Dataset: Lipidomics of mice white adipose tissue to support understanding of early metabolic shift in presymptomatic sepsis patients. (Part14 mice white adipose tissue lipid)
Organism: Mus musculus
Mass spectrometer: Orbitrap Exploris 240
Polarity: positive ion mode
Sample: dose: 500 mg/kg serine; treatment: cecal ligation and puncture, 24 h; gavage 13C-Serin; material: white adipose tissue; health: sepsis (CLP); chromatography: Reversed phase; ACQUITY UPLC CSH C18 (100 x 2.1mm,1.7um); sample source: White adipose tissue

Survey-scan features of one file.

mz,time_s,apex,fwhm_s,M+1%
1161.347,856,7.8e5,3,99
638.572,856,6.3e5,4,-
1146.333,856,4.3e5,3,-
722.630,856,3.8e5,3,-
792.670,856,3.1e5,3,-
715.528,856,2.9e5,3,-
656.620,857,2.0e6,3,48
694.598,857,1.4e6,3,53
313.274,857,1.3e6,3,-
341.305,857,1.2e6,4,34
1232.040,857,9.2e5,3,66
681.497,857,7.7e5,3,-
750.659,857,5.7e5,3,-
670.635,857,5.5e5,3,-
1309.300,857,5.1e5,5,104
1287.273,857,4.4e5,6,-
844.678,857,4.3e5,5,-
749.485,857,3.7e5,3,-
758.630,857,3.7e5,5,-
1322.318,858,3.3e6,6,-
647.459,858,3.2e6,4,47
642.598,858,1.8e6,6,45
597.545,858,1.5e6,3,35
828.692,858,9.3e5,3,47
548.504,858,7.8e5,40,-
750.408,858,5.2e5,3,-
1098.321,858,4.7e5,5,-
624.237,858,4.1e5,10,45
1371.270,858,3.9e5,11,-
950.802,858,3.9e5,7,73
698.255,858,3.1e5,20,-
1178.304,858,2.8e5,7,-
802.689,858,2.8e5,4,-
1242.081,858,3.6e6,4,90
1341.333,858,6.1e5,4,105
1328.318,858,6.0e5,15,-
746.630,858,6.0e5,4,71
1072.307,858,4.2e5,11,88
1161.282,858,4.2e5,11,54
1369.271,858,4.1e5,10,-
